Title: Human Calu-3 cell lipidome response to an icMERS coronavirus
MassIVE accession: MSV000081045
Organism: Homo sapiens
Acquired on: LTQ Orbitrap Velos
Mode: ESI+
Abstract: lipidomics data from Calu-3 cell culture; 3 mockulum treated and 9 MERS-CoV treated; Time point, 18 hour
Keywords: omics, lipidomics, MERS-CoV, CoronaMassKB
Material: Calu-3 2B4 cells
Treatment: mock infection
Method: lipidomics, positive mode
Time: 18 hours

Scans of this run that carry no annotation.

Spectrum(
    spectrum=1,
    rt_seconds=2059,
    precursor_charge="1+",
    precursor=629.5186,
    peakList=[(363.273, 2), (364.281, 1), (431.336, 18), (461.334, 2), (475.398, 7), (487.398, 3), (500.405, 1), (517.396, 34), (543.460, 7), (557.476, 1), (614.497, 2), (629.520, 100)]
)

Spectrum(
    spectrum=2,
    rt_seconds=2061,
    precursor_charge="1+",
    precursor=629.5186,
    peakList=[(364.307, 4), (431.391, 23), (461.388, 5), (475.474, 8), (487.436, 8), (517.463, 100), (518.475, 4), (543.504, 16)]
)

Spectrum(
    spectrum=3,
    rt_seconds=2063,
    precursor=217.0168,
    peakList=[(111.021, 7), (114.145, 4), (115.082, 8), (129.137, 8), (130.022, 4), (155.069, 47), (157.071, 100), (158.034, 9), (161.109, 11), (172.997, 76), (175.114, 13), (176.051, 14), (199.112, 62), (200.165, 7)]
)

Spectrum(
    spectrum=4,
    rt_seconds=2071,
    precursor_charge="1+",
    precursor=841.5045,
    peakList=[(581.547, 100), (622.443, 4), (623.369, 4), (634.661, 6), (655.722, 4), (656.631, 28), (705.628, 4), (754.681, 6), (755.894, 3), (781.492, 3), (782.553, 6), (783.670, 7), (823.546, 16), (824.491, 5)]
)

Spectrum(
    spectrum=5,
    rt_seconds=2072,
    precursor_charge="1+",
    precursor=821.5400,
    peakList=[(384.199, 34), (385.228, 21), (554.966, 17), (602.427, 39), (603.432, 100), (636.728, 20), (720.732, 24), (723.532, 35), (734.552, 35), (737.099, 26), (762.648, 29), (763.741, 20), (777.350, 23), (803.688, 44)]
)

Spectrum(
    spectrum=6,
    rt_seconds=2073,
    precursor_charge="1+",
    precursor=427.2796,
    peakList=[(129.053, 17), (183.204, 7), (185.106, 17), (269.201, 100), (287.261, 19), (295.141, 7), (315.317, 23), (341.743, 9), (366.747, 9), (367.389, 11), (371.226, 7), (385.271, 11), (409.383, 72), (410.416, 13)]
)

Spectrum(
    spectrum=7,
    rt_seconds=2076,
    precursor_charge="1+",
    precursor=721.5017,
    peakList=[(184.030, 78), (503.339, 23), (504.346, 25), (532.202, 35), (591.397, 28), (606.628, 66), (623.583, 45), (637.110, 36), (646.496, 21), (647.570, 34), (661.572, 25), (663.382, 21), (703.555, 100), (704.377, 43)]
)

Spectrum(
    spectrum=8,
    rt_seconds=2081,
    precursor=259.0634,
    peakList=[(114.913, 3), (122.043, 1), (156.960, 4), (217.017, 6), (259.064, 100)]
)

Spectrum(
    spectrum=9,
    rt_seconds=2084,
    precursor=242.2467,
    peakList=[(124.082, 7), (169.133, 10), (179.106, 10), (181.129, 10), (182.064, 48), (185.108, 7), (187.229, 22), (196.129, 7), (201.038, 9), (206.221, 15), (207.190, 25), (215.100, 9), (224.177, 91), (225.124, 100)]
)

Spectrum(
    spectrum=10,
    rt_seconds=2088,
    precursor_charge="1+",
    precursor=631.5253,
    peakList=[(431.395, 10), (432.410, 23), (433.416, 11), (462.405, 6), (475.500, 6), (476.490, 16), (477.478, 6), (488.478, 8), (489.459, 5), (517.547, 21), (518.486, 100), (519.458, 76), (544.529, 17), (545.549, 12)]
)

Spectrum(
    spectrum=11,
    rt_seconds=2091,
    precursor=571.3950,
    peakList=[(255.168, 9), (377.702, 9), (483.323, 13), (485.853, 25), (511.371, 17), (512.424, 17), (513.508, 20), (515.405, 23), (527.542, 18), (529.501, 10), (553.366, 100), (554.412, 38), (562.197, 11), (563.156, 73)]
)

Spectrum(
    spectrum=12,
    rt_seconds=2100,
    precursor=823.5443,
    peakList=[(518.674, 14), (551.571, 14), (624.615, 13), (655.422, 27), (668.793, 15), (691.731, 13), (725.586, 46), (738.561, 18), (739.246, 13), (763.141, 29), (764.585, 55), (765.483, 31), (779.729, 23), (805.617, 100)]
)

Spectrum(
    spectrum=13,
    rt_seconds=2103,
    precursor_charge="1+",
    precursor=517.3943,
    peakList=[(362.317, 7), (363.279, 8), (364.299, 21), (388.403, 3), (390.331, 5), (430.516, 3), (431.395, 100), (444.455, 3), (459.434, 2), (461.379, 21), (487.442, 39), (499.423, 6)]
)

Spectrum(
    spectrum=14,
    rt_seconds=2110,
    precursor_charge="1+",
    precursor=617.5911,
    peakList=[(320.219, 100), (505.498, 12), (506.550, 4), (532.267, 4), (533.269, 3), (557.351, 4), (559.491, 3), (573.479, 3), (581.647, 2), (599.480, 12), (600.572, 6)]
)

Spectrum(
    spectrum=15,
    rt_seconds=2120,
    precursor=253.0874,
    peakList=[(123.011, 7), (138.062, 15), (150.935, 10), (169.054, 8), (174.960, 11), (178.187, 9), (192.965, 34), (194.999, 50), (196.173, 23), (207.227, 13), (211.007, 59), (217.259, 13), (235.116, 100), (236.224, 15)]
)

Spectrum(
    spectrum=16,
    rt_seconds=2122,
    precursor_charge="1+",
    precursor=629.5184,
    peakList=[(363.273, 2), (431.336, 23), (432.339, 9), (461.334, 3), (475.398, 9), (476.401, 4), (487.398, 3), (517.396, 38), (518.399, 21), (543.461, 8), (544.464, 5), (557.475, 2), (614.498, 2), (629.521, 100)]
)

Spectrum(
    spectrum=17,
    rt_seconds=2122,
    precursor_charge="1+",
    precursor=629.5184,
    peakList=[(364.335, 4), (431.379, 22), (432.401, 9), (461.387, 5), (462.376, 2), (475.482, 6), (476.468, 3), (487.463, 8), (488.464, 4), (517.503, 100), (518.390, 45), (543.497, 14), (544.491, 8)]
)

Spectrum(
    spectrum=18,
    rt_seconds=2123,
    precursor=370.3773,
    peakList=[(95.085, 4), (97.101, 4), (109.101, 4), (116.967, 11), (123.116, 4), (128.953, 3), (159.014, 3), (195.035, 100), (268.949, 5), (310.310, 4), (310.996, 7), (329.006, 9), (352.356, 60), (353.043, 5)]
)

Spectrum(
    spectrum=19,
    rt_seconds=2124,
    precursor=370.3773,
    peakList=[(124.093, 3), (194.985, 6), (211.228, 2), (311.164, 3), (329.058, 21), (334.374, 9), (352.386, 100), (353.167, 13), (355.101, 12)]
)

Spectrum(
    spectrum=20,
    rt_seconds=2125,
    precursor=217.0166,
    peakList=[(110.989, 12), (114.137, 5), (115.044, 6), (129.128, 3), (155.096, 37), (157.138, 100), (158.050, 4), (159.209, 4), (173.067, 69), (175.119, 18), (176.049, 26), (180.193, 3), (199.109, 65), (200.157, 3)]
)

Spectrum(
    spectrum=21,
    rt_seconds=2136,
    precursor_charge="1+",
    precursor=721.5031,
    peakList=[(184.045, 74), (606.611, 65), (623.457, 19), (635.801, 36), (637.245, 19), (647.889, 23), (661.543, 60), (662.285, 16), (663.655, 29), (677.290, 54), (685.739, 23), (703.845, 100), (704.754, 60), (712.483, 25)]
)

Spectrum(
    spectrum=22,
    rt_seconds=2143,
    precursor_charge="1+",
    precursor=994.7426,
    peakList=[(278.251, 84), (295.297, 77), (351.302, 77), (352.308, 61), (518.500, 58), (536.459, 67), (537.464, 52), (628.565, 82), (629.615, 89), (645.642, 61), (646.625, 100), (647.663, 98), (976.774, 50), (977.798, 69)]
)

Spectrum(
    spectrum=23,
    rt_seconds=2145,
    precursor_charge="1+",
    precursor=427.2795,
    peakList=[(110.948, 10), (185.084, 15), (217.123, 10), (268.317, 13), (269.181, 100), (287.238, 20), (315.288, 17), (343.291, 12), (353.196, 9), (367.112, 18), (369.089, 12), (371.390, 11), (409.303, 82), (410.297, 29)]
)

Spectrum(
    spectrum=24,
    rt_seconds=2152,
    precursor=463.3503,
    peakList=[(95.085, 70), (98.984, 53), (109.101, 47), (123.117, 49), (128.953, 100), (155.010, 74), (220.955, 42), (303.287, 39), (380.655, 35)]
)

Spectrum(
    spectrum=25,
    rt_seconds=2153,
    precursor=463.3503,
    peakList=[(281.241, 5), (377.790, 7), (379.014, 8), (385.243, 5), (389.370, 5), (403.461, 13), (405.305, 15), (406.326, 5), (419.307, 7), (420.120, 5), (427.406, 14), (435.375, 4), (445.430, 100), (446.282, 32)]
)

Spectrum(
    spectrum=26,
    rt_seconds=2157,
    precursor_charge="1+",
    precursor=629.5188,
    peakList=[(363.273, 2), (364.282, 1), (431.336, 18), (452.975, 3), (461.332, 2), (475.398, 7), (487.397, 2), (500.404, 1), (517.396, 34), (543.460, 7), (556.468, 1), (557.470, 1), (614.498, 2), (629.520, 100)]
)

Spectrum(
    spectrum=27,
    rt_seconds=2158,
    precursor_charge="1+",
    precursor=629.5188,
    peakList=[(364.316, 4), (431.343, 21), (432.330, 3), (461.346, 6), (475.419, 8), (476.542, 3), (487.439, 8), (517.418, 100), (518.412, 15), (543.481, 16), (544.496, 3), (611.389, 2)]
)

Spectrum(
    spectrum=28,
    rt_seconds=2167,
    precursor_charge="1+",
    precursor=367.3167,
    peakList=[(95.112, 7), (97.068, 7), (122.981, 13), (125.081, 10), (149.017, 14), (151.083, 7), (191.126, 7), (283.179, 7), (307.184, 10), (309.005, 30), (331.325, 28), (336.400, 7), (339.874, 12), (349.393, 100)]
)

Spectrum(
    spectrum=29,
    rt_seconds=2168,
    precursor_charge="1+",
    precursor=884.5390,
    peakList=[(624.597, 30), (627.505, 19), (699.795, 27), (718.301, 27), (764.665, 30), (797.650, 100), (798.889, 37), (799.735, 49), (824.810, 20), (826.334, 31), (840.056, 20), (849.666, 19), (866.695, 50), (867.817, 28)]
)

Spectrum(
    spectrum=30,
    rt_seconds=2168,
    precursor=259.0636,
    peakList=[(102.969, 2), (114.913, 8), (148.968, 2), (149.943, 2), (156.960, 7), (175.110, 2), (217.018, 8), (218.057, 2), (259.064, 100)]
)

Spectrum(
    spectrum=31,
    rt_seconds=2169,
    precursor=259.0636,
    peakList=[(109.098, 17), (135.098, 44), (147.100, 18), (149.071, 20), (156.946, 36), (163.145, 19), (171.014, 27), (176.207, 17), (185.114, 26), (199.102, 67), (200.096, 21), (214.187, 20), (215.974, 20), (217.093, 100)]
)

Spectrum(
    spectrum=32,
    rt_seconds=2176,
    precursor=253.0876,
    peakList=[(59.073, 35), (123.108, 6), (138.106, 11), (151.114, 8), (169.002, 11), (175.106, 7), (178.131, 6), (181.113, 9), (193.028, 33), (195.035, 82), (211.016, 74), (217.229, 15), (235.178, 100), (236.222, 20)]
)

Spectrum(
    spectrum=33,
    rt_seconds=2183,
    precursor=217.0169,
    peakList=[(111.042, 12), (115.009, 9), (129.128, 8), (134.977, 6), (147.095, 8), (154.971, 40), (157.061, 100), (157.989, 6), (173.045, 67), (175.086, 20), (176.057, 12), (198.205, 5), (199.033, 60), (199.998, 7)]
)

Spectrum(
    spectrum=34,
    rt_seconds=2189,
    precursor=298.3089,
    peakList=[(111.102, 6), (151.190, 4), (169.104, 4), (197.147, 5), (213.083, 5), (238.186, 4), (244.301, 4), (250.034, 4), (255.201, 4), (256.214, 9), (280.259, 100), (281.225, 51), (282.121, 5), (298.307, 74)]
)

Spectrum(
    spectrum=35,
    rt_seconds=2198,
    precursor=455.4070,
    peakList=[(107.916, 24), (128.953, 100), (130.102, 21), (175.100, 24), (179.124, 21), (189.041, 23), (210.837, 20), (215.858, 26), (239.000, 41), (275.036, 24), (352.869, 37), (402.682, 21)]
)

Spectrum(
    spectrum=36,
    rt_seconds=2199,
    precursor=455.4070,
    peakList=[(369.751, 2), (395.275, 4), (413.338, 2), (437.376, 100), (438.289, 7)]
)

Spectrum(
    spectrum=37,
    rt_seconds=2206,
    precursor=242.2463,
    peakList=[(84.997, 7), (102.036, 8), (145.073, 8), (168.073, 23), (182.111, 31), (183.145, 7), (184.140, 23), (185.115, 23), (197.132, 21), (200.087, 23), (200.911, 8), (214.990, 9), (224.061, 100), (225.131, 95)]
)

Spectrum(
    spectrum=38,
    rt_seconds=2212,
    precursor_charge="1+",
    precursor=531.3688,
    peakList=[(429.235, 8), (447.154, 12), (449.114, 6), (471.288, 27), (473.228, 28), (475.355, 14), (485.453, 7), (486.829, 7), (487.754, 9), (496.429, 8), (500.309, 6), (513.429, 100), (514.445, 9), (523.095, 9)]
)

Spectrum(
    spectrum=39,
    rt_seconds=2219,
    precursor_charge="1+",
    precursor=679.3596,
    peakList=[(184.052, 10), (547.494, 7), (582.674, 9), (594.250, 24), (619.535, 29), (621.579, 8), (623.589, 10), (635.284, 12), (637.231, 7), (643.620, 18), (657.088, 15), (660.774, 32), (661.468, 100), (662.571, 58)]
)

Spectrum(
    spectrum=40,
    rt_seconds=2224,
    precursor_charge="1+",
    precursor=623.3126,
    peakList=[(147.117, 5), (148.120, 3), (189.163, 2), (244.997, 4), (295.109, 2), (296.112, 2), (321.028, 2), (377.091, 5), (378.093, 4), (433.153, 25), (434.156, 42), (435.158, 12), (566.250, 2), (623.315, 100)]
)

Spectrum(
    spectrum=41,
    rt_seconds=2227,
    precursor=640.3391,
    peakList=[(434.329, 3), (582.345, 3), (583.497, 5), (584.309, 10), (622.336, 10), (623.368, 100)]
)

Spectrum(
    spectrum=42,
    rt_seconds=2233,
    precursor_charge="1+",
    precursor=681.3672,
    peakList=[(184.183, 5), (475.438, 5), (521.596, 4), (561.600, 4), (583.686, 5), (592.815, 3), (621.421, 100), (622.524, 49), (623.598, 10), (625.028, 5), (639.444, 3), (662.890, 6), (663.591, 15), (664.512, 10)]
)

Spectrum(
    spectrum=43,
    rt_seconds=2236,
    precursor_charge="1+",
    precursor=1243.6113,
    peakList=[(509.232, 3), (510.425, 3), (566.479, 3), (621.401, 57), (622.386, 100), (623.396, 50), (1199.267, 2)]
)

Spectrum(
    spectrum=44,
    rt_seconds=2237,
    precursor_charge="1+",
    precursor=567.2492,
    peakList=[(271.138, 3), (272.169, 5), (273.167, 4), (279.060, 3), (280.079, 2), (335.178, 4), (336.167, 7), (337.166, 7), (454.160, 4), (455.127, 6), (509.245, 5), (510.268, 45), (511.198, 100), (511.828, 3)]
)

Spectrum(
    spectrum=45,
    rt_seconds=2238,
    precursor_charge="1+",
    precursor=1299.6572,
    peakList=[(676.703, 26), (679.214, 40), (754.582, 31), (789.805, 23), (804.497, 43), (828.889, 45), (852.969, 25), (937.051, 62), (1238.935, 30), (1256.080, 50), (1257.733, 38), (1270.561, 27), (1281.776, 54), (1282.811, 100)]
)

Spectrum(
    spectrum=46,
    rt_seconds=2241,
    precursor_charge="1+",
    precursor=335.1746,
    peakList=[(205.079, 3), (213.169, 6), (215.150, 7), (222.984, 23), (243.131, 38), (249.080, 3), (253.221, 3), (255.116, 3), (271.148, 26), (277.074, 12), (279.055, 100), (281.099, 7), (283.102, 4), (317.268, 4)]
)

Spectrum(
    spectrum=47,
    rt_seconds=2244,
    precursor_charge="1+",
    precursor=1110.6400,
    peakList=[(489.500, 52), (490.519, 58), (622.376, 36), (644.444, 66), (827.428, 33), (837.337, 35), (867.311, 47), (887.051, 31), (1025.240, 57), (1026.409, 36), (1052.659, 62), (1092.675, 90), (1093.751, 69), (1101.711, 100)]
)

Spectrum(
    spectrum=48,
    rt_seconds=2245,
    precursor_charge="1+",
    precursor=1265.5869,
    peakList=[(178.183, 2), (260.256, 2), (263.952, 3), (266.812, 3), (303.268, 2), (332.179, 2), (336.393, 2), (430.849, 2), (464.971, 2), (643.289, 58), (644.294, 100), (645.296, 55), (891.619, 3), (1121.921, 3)]
)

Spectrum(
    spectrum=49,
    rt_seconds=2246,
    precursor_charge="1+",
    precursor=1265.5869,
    peakList=[(643.396, 59), (644.407, 100), (645.401, 60)]
)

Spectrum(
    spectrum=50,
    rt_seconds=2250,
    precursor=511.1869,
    peakList=[(223.051, 30), (224.055, 25), (225.057, 8), (241.062, 3), (279.114, 8), (280.117, 12), (281.120, 5), (298.128, 4), (398.063, 5), (399.064, 3), (453.120, 7), (454.125, 45), (455.127, 32), (511.190, 100)]
)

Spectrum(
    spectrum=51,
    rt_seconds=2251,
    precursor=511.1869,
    peakList=[(223.034, 12), (224.037, 10), (225.012, 3), (279.122, 6), (280.136, 8), (281.130, 3), (397.114, 2), (398.111, 5), (399.107, 2), (453.257, 19), (454.198, 100), (455.156, 52)]
)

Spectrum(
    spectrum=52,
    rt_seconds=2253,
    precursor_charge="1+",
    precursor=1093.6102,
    peakList=[(249.032, 6), (305.069, 7), (361.135, 37), (417.243, 32), (473.360, 100), (621.277, 35), (1075.561, 4)]
)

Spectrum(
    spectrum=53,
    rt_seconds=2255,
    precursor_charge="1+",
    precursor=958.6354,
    peakList=[(184.073, 5), (213.166, 5), (215.143, 7), (223.051, 14), (271.204, 18), (279.114, 29), (335.175, 25), (338.341, 12), (433.154, 8), (453.122, 28), (509.184, 100), (565.249, 17), (621.308, 95), (658.193, 5)]
)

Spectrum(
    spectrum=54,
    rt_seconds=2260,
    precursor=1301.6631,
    peakList=[(720.610, 25), (1075.490, 24), (1155.114, 48), (1161.835, 21), (1171.980, 24), (1211.138, 32), (1216.656, 90), (1240.890, 100), (1243.285, 35), (1248.659, 31), (1257.139, 30), (1257.829, 22), (1260.284, 22), (1265.693, 64)]
)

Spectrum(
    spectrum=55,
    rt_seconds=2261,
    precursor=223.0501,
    peakList=[(95.020, 4), (123.098, 4), (140.895, 5), (143.142, 6), (157.000, 3), (159.028, 25), (165.080, 7), (177.081, 12), (182.196, 4), (183.050, 5), (187.172, 3), (205.008, 100), (206.173, 4), (207.051, 13)]
)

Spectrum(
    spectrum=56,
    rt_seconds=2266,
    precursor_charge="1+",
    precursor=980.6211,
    peakList=[(643.392, 100), (693.895, 5), (697.674, 5), (747.523, 4), (768.553, 5), (801.720, 5), (802.766, 4), (832.132, 5), (838.647, 7), (895.475, 11), (904.315, 4), (918.509, 7), (923.304, 9), (962.982, 12)]
)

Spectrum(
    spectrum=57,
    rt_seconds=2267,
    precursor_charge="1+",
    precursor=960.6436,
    peakList=[(621.373, 37), (622.377, 100), (623.372, 78)]
)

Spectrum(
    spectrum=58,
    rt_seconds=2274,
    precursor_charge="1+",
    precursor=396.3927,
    peakList=[(97.100, 2), (128.953, 6), (130.086, 3), (143.085, 3), (159.080, 12), (175.015, 6), (205.040, 7), (211.051, 3), (223.051, 100), (241.062, 21), (284.331, 9), (303.016, 2), (368.388, 4), (378.369, 6)]
)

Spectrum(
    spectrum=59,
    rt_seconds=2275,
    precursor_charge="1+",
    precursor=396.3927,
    peakList=[(223.030, 100), (241.118, 8), (284.348, 29), (311.229, 7), (336.276, 16), (337.207, 9), (338.223, 9), (360.361, 14), (361.350, 14), (364.160, 10), (368.405, 13), (378.344, 96), (379.285, 35), (396.396, 35)]
)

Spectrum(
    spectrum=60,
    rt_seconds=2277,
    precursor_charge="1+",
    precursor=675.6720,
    peakList=[(128.953, 5), (184.073, 100), (185.076, 30), (186.077, 13), (259.749, 4), (355.050, 4), (431.031, 4), (442.933, 5), (484.406, 4), (563.307, 5), (589.310, 7)]
)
